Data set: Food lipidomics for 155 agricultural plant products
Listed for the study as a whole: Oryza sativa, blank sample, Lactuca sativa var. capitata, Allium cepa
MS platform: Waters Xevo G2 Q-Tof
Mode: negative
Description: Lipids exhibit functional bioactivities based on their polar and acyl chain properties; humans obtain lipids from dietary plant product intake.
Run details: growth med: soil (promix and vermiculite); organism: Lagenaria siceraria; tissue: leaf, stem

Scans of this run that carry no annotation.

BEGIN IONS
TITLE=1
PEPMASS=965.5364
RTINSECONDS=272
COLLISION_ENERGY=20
496.158 2
497.182 4
540.166 25
541.068 3
541.177 8
553.181 3
554.191 21
555.178 19
555.205 18
556.201 20
557.189 4
569.219 3
570.187 5
626.173 2
626.225 8
627.199 10
907.539 2
965.534 100
END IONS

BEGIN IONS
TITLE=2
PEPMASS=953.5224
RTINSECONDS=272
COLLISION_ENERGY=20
540.169 18
541.170 14
542.168 10
554.185 13
555.189 40
556.193 36
557.194 21
558.198 5
626.207 7
627.216 14
628.211 11
629.221 7
905.514 6
906.521 14
907.518 11
908.524 5
951.521 58
953.521 100
END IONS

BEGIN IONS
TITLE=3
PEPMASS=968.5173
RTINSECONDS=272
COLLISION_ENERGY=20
497.147 2
513.171 2
525.182 2
541.165 4
542.184 3
555.198 4
556.199 5
557.202 10
557.506 6
570.203 2
627.180 4
628.194 2
879.502 2
906.461 2
907.487 2
908.571 2
966.522 12
968.509 100
END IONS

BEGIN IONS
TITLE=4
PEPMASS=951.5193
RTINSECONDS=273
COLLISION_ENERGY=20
540.168 11
541.171 5
542.169 2
550.186 1
551.194 1
553.177 2
554.184 9
555.191 26
556.194 12
557.196 5
626.206 6
627.213 5
628.215 4
629.217 1
905.511 7
906.513 5
907.518 4
951.518 100
END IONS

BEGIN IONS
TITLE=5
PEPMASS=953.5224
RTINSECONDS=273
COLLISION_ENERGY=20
540.167 15
541.174 15
542.174 8
554.187 13
555.194 40
556.192 34
557.195 22
558.192 4
626.205 6
627.212 11
628.214 10
629.215 5
905.510 5
906.514 13
907.523 9
908.524 5
951.519 54
953.522 100
END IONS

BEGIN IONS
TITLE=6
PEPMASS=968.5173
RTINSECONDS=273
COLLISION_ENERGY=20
460.083 4
494.211 2
498.189 3
541.179 2
543.185 2
556.185 15
557.184 7
571.223 3
626.198 5
627.211 3
628.254 4
629.213 8
629.623 2
644.193 2
906.487 2
907.506 4
966.528 16
968.513 100
END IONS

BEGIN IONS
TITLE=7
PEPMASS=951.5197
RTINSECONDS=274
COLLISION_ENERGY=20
540.169 15
541.173 7
542.172 4
553.182 3
554.184 15
555.192 41
556.194 19
557.192 7
626.206 11
627.213 10
628.216 5
629.220 2
905.520 10
906.518 7
907.511 3
951.520 100
END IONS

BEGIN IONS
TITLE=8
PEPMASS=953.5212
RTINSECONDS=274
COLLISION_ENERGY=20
540.166 15
541.173 16
542.167 9
554.181 14
555.189 41
556.195 42
557.193 23
558.200 5
626.207 8
627.211 13
628.209 9
629.214 6
905.515 5
906.526 13
907.522 13
908.519 6
951.514 57
953.521 100
END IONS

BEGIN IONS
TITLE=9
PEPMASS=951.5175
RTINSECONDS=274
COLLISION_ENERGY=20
482.152 2
540.165 12
541.171 8
551.206 2
553.174 4
554.188 12
555.192 35
556.195 19
557.198 7
568.195 3
626.206 9
627.218 8
628.218 6
629.223 2
905.519 7
906.517 6
907.519 6
951.517 100
END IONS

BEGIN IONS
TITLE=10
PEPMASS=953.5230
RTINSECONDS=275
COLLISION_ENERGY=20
540.165 20
541.175 14
542.159 5
553.181 5
554.179 12
555.193 37
556.195 38
557.191 16
558.198 4
627.217 9
628.218 10
905.504 4
906.520 11
907.503 10
907.545 4
908.515 5
951.518 49
953.521 100
END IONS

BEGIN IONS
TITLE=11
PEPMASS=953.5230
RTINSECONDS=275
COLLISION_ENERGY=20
540.170 14
541.171 16
542.172 8
552.216 5
553.175 4
554.194 11
555.190 45
556.195 35
557.199 26
626.212 9
627.210 11
628.216 8
905.671 4
906.513 7
907.542 6
908.518 4
951.522 53
953.522 100
END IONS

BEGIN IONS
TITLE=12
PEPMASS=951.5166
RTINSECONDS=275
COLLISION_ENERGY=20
497.181 2
524.188 2
540.168 16
541.173 6
542.162 5
553.180 3
554.184 14
555.196 39
556.195 25
557.187 8
626.203 12
627.209 12
628.242 6
905.524 6
906.521 7
907.535 3
908.853 3
951.519 100
END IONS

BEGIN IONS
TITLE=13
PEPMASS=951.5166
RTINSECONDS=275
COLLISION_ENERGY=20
482.185 2
540.172 12
541.173 8
542.170 3
550.182 2
553.178 2
554.183 6
555.195 36
556.196 21
557.215 3
559.429 3
626.209 7
626.436 4
627.205 10
628.216 4
905.513 8
906.513 6
951.522 100
END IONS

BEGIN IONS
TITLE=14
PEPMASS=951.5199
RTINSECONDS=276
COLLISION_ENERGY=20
540.163 19
541.173 8
542.159 8
551.193 3
553.167 4
553.217 5
554.180 14
555.191 51
556.184 40
626.213 13
627.212 9
627.238 4
628.204 4
905.507 11
906.504 7
907.505 4
940.486 4
951.516 100
END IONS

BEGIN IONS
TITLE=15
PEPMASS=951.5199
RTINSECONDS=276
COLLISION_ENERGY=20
326.970 7
540.171 14
541.167 3
542.195 2
551.196 5
554.180 6
555.189 37
556.194 14
557.194 7
569.218 3
626.213 6
627.198 17
628.231 7
630.222 2
905.516 13
907.518 5
908.518 3
951.518 100
END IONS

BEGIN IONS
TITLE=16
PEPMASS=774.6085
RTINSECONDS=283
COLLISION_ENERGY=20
110.985 45
774.607 100
END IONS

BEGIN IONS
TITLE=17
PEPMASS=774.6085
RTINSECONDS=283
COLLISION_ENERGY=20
110.985 65
152.997 3
774.607 100
END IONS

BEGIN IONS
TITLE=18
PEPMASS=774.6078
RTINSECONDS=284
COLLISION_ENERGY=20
110.986 53
774.605 100
END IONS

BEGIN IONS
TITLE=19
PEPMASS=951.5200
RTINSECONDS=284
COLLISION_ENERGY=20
540.168 19
541.174 8
542.158 6
550.197 2
553.169 3
554.183 16
555.191 33
556.196 18
557.190 6
569.199 2
626.202 8
627.212 5
628.218 6
905.516 8
906.478 3
906.542 3
907.515 5
951.518 100
END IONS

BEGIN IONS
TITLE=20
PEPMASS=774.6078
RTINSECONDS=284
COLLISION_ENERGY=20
110.985 41
774.604 100
END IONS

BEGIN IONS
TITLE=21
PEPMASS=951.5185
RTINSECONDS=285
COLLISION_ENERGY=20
540.171 18
541.165 11
542.174 4
554.183 16
555.190 56
556.196 17
557.195 8
569.216 3
626.208 8
627.211 8
628.215 5
905.517 11
906.515 8
907.520 4
951.522 100
END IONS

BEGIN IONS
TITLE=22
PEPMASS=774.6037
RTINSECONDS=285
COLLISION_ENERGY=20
110.985 47
774.606 100
END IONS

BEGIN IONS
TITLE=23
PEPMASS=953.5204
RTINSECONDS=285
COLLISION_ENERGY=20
540.166 20
541.172 18
542.180 8
543.167 6
554.188 14
555.192 55
556.196 41
557.191 27
626.199 5
627.210 12
628.207 18
629.219 6
905.519 5
906.510 13
907.529 11
908.527 5
951.516 52
953.523 100
END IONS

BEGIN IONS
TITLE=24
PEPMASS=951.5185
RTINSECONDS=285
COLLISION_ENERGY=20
483.170 2
540.168 20
541.169 9
542.171 2
551.196 2
552.202 2
554.182 17
555.189 43
556.196 20
557.195 7
569.206 2
626.212 8
627.207 6
628.212 5
905.519 9
906.511 7
907.520 5
951.518 100
END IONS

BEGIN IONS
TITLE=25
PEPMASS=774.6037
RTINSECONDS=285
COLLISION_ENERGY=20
110.984 47
774.605 100
END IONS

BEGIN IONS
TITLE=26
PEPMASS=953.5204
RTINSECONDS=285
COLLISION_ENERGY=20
540.168 19
541.177 17
542.169 8
543.177 6
551.205 5
554.190 13
555.192 40
556.193 38
557.196 27
558.199 5
626.212 8
627.207 11
628.214 11
629.213 6
905.503 5
906.521 7
951.518 45
953.520 100
END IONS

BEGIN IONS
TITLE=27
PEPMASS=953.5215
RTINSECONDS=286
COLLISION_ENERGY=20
540.169 21
541.171 18
542.165 12
554.183 16
555.194 45
556.197 51
557.195 25
558.193 7
626.203 8
627.212 11
628.184 3
628.213 7
629.217 5
906.523 14
907.518 8
908.526 7
951.521 63
953.522 100
END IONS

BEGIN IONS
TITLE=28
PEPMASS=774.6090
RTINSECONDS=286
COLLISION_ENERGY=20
110.985 50
774.606 100
END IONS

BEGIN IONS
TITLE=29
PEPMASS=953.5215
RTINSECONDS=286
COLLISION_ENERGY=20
540.173 16
541.171 14
542.173 8
554.185 17
555.193 40
556.198 28
557.199 20
558.201 6
568.215 5
626.207 6
627.216 6
628.212 11
629.217 5
905.511 6
906.515 9
907.529 11
951.520 50
953.521 100
END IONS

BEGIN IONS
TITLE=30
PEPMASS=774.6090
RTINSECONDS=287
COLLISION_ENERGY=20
110.985 42
774.606 100
END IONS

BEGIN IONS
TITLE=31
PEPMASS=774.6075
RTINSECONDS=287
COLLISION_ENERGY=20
110.986 36
326.982 2
774.606 100
END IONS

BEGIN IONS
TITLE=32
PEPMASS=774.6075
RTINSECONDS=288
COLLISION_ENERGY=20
110.985 52
390.243 3
774.609 100
END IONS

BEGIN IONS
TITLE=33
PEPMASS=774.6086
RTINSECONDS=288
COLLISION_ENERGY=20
110.986 64
774.608 100
END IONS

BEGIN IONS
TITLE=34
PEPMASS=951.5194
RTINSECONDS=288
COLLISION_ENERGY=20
540.164 11
541.175 9
542.179 2
553.166 3
554.184 16
555.197 43
556.202 19
557.185 7
560.598 2
567.186 2
626.210 13
627.221 12
890.478 2
905.514 8
906.514 4
907.507 4
907.564 2
951.516 100
END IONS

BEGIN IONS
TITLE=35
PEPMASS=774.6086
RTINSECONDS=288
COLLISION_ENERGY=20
110.979 15
110.986 38
282.032 3
774.608 100
END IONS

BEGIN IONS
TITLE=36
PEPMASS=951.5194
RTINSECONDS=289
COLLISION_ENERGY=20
368.364 3
540.173 19
541.162 6
551.190 3
554.192 12
554.279 3
555.192 46
556.199 22
557.189 8
568.350 4
626.200 7
627.215 5
628.219 6
905.224 4
905.516 13
906.537 3
907.492 3
951.519 100
END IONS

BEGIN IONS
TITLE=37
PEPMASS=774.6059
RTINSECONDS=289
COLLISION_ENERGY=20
110.984 62
111.983 3
362.895 3
774.604 100
END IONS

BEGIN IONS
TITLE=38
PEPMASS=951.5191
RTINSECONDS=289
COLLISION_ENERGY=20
327.901 2
499.180 2
540.169 22
541.177 5
552.177 3
554.170 5
554.197 12
555.193 44
556.190 24
557.183 6
557.220 5
559.210 3
626.219 3
905.522 14
906.528 3
907.513 3
911.890 4
951.520 100
END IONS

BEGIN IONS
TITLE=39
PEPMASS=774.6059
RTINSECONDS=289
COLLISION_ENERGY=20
110.985 31
383.345 1
774.604 100
END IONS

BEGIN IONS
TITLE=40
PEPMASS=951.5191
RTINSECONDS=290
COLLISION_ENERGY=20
348.314 2
481.165 3
540.179 15
541.176 10
554.193 13
555.197 43
556.179 7
556.207 6
556.282 4
557.187 10
570.217 4
626.201 12
627.219 8
628.256 4
630.587 3
905.537 8
906.505 12
951.520 100
END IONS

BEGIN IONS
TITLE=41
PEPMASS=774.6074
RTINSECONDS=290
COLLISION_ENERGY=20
110.986 67
391.242 14
774.610 100
END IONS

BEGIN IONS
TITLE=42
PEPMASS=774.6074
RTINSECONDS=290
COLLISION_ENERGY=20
110.985 34
280.240 3
774.614 100
END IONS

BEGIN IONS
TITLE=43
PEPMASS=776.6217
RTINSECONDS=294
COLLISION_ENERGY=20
110.983 26
570.005 1
711.537 2
776.614 100
END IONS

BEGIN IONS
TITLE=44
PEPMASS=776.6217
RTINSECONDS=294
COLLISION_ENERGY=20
110.984 46
776.627 100
END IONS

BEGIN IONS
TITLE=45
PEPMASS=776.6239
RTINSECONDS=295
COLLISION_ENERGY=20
110.987 30
111.994 1
383.354 3
454.209 3
776.622 100
END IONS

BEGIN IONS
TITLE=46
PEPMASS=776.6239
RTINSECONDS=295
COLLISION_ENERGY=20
110.987 47
111.053 4
180.845 2
406.122 2
764.751 2
776.624 100
END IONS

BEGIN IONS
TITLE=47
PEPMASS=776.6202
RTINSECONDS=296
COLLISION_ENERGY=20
110.987 100
776.624 91
END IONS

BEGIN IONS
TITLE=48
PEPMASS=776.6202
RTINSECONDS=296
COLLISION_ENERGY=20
110.985 37
111.086 2
111.986 8
444.997 2
776.610 100
END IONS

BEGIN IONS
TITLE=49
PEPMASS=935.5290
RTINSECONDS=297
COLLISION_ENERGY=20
126.926 2
383.229 2
483.206 2
526.183 18
527.197 4
528.167 5
538.201 3
540.204 8
541.213 28
542.216 19
543.229 9
612.239 10
615.237 2
645.547 1
704.460 3
889.505 4
890.513 5
935.530 100
END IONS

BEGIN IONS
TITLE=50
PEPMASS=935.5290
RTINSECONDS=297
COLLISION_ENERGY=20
526.186 17
527.196 5
528.189 8
538.213 4
539.196 4
540.177 3
540.211 5
541.213 25
542.207 22
543.230 5
599.607 8
612.219 5
612.248 3
613.219 3
614.242 4
889.518 5
893.564 3
935.530 100
END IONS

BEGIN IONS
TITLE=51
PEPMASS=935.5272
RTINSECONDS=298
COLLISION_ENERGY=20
485.175 2
526.172 6
526.202 7
527.186 8
539.197 5
540.205 2
541.217 30
541.420 2
542.209 11
543.203 6
544.669 2
581.183 3
596.224 2
663.355 4
889.521 14
889.588 3
890.531 3
935.525 100
END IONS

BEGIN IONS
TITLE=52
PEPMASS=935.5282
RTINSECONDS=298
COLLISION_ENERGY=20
359.201 2
510.167 2
526.188 19
527.193 3
528.172 8
540.208 6
541.195 39
542.219 9
543.216 12
555.238 2
612.239 4
613.240 5
614.249 3
889.509 5
890.494 4
890.558 7
891.512 6
935.526 100
END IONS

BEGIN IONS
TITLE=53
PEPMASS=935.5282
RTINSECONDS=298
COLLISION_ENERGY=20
155.987 3
509.205 4
526.191 17
527.198 17
527.248 2
540.197 3
540.230 4
541.208 23
541.279 12
542.218 10
543.200 5
595.204 3
612.230 4
613.252 3
889.497 4
890.535 8
891.546 3
935.526 100
END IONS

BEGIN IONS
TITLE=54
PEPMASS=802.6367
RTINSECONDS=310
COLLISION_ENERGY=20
110.986 42
265.275 4
324.774 2
368.176 10
744.556 5
802.634 100
END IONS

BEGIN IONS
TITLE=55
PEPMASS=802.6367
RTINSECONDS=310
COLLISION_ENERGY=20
110.986 40
256.238 3
279.231 2
411.404 2
639.609 2
768.685 4
789.479 2
802.634 100
END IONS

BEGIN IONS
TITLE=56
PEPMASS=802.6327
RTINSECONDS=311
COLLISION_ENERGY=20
110.985 58
802.634 100
END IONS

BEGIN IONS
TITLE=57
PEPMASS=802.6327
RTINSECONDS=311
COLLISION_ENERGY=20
110.985 38
280.243 2
390.247 2
802.636 100
END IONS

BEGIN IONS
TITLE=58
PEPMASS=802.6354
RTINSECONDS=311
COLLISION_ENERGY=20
110.984 47
279.224 4
411.395 5
802.633 100
END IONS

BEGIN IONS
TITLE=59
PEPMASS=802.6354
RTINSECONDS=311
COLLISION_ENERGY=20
110.984 29
279.229 2
802.635 100
END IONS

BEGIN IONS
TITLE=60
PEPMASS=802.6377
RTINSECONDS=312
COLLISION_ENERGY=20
110.985 47
279.238 5
365.304 3
802.636 100
END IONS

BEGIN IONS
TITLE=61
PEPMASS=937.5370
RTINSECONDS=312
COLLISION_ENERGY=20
526.191 11
527.194 6
539.181 2
539.214 2
540.200 7
541.210 32
541.375 1
542.208 16
543.196 5
563.183 2
595.228 2
612.229 6
613.225 6
614.245 3
891.532 10
892.537 7
893.537 3
937.534 100
END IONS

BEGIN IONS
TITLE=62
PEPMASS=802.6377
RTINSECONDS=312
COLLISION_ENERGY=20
110.984 33
279.260 1
780.832 2
802.636 100
END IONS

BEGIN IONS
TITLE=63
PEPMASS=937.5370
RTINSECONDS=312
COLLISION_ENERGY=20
526.187 8
527.190 4
528.193 2
537.211 1
539.215 1
540.203 6
541.210 26
542.214 13
543.215 6
612.217 4
613.232 3
614.241 4
891.542 4
892.543 5
893.527 3
937.538 100
END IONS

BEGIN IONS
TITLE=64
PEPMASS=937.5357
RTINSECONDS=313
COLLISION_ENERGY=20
483.202 1
526.189 11
527.168 2
527.192 5
528.178 2
536.205 2
539.204 2
540.204 8
541.208 33
542.210 15
543.211 4
612.224 5
613.228 5
614.235 3
891.526 7
892.529 6
893.532 4
937.535 100
END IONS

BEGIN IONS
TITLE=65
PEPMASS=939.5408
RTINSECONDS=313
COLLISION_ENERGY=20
526.187 11
527.185 14
528.189 7
540.209 6
541.210 29
542.214 25
543.211 13
544.214 3
612.224 4
613.229 7
614.226 6
615.227 3
891.538 3
892.537 8
893.531 7
894.547 5
937.536 49
939.540 100
END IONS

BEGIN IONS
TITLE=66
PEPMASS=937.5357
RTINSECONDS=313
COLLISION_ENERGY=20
483.200 1
526.186 10
527.192 5
528.191 2
537.212 1
539.190 1
540.204 6
541.210 25
542.210 13
543.210 4
612.225 5
613.232 5
614.235 2
615.234 1
891.528 6
892.535 5
893.551 2
937.536 100
END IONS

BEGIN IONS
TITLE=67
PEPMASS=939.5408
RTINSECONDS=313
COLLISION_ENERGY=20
526.187 11
527.193 10
528.189 6
540.204 7
541.208 24
542.211 25
543.213 13
544.215 3
612.222 4
613.230 6
614.231 6
615.230 3
891.539 4
892.531 8
893.536 8
894.538 3
937.538 43
939.540 100
END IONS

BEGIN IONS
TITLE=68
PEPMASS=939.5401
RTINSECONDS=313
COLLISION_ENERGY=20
526.190 10
527.190 9
528.186 6
540.204 7
541.212 27
542.213 26
543.212 15
544.209 5
612.223 4
613.229 7
614.233 6
615.243 3
891.527 4
892.534 10
893.535 8
894.536 4
937.537 47
939.539 100
END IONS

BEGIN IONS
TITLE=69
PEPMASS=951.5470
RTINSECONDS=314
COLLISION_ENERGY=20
483.205 5
526.186 15
527.189 3
528.168 4
540.221 10
541.200 56
542.167 3
542.213 20
543.209 6
557.186 7
612.212 4
613.233 4
614.220 5
701.375 2
849.511 4
891.510 11
892.536 3
951.554 100
END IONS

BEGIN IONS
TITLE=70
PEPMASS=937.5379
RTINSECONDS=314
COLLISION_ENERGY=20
526.187 11
527.189 5
528.189 2
539.195 1
540.202 6
541.211 28
542.213 13
543.213 4
612.226 5
613.228 4
614.234 3
891.529 8
892.533 6
893.535 3
937.536 100
END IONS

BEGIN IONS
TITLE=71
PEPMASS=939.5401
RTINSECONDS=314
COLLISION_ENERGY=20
526.186 11
527.187 12
528.188 7
540.204 8
541.210 28
542.212 28
543.211 17
544.217 4
612.224 4
613.229 7
614.232 7
615.231 3
891.527 4
892.531 10
893.533 6
894.535 3
937.533 49
939.539 100
END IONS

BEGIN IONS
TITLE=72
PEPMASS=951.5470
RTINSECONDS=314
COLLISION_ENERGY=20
483.222 3
524.208 2
526.181 14
527.192 5
537.224 3
540.201 10
541.212 28
542.215 11
543.210 3
557.184 3
587.169 3
612.242 3
613.219 3
614.240 5
891.525 13
892.556 5
893.540 8
951.555 100
END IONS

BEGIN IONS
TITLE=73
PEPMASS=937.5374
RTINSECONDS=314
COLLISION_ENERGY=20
483.203 1
526.186 13
527.190 7
528.187 2
537.212 1
539.202 1
540.203 6
541.210 30
542.213 14
543.210 6
612.224 6
613.230 5
614.234 2
891.531 9
892.533 6
893.537 3
937.536 100
END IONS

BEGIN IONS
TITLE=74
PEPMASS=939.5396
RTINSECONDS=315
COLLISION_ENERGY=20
526.186 11
527.190 11
528.188 7
540.204 7
541.208 30
542.211 30
543.209 16
544.213 5
612.222 5
613.225 7
614.231 7
615.230 3
891.530 4
892.535 10
893.531 9
894.540 4
937.536 56
939.538 100
END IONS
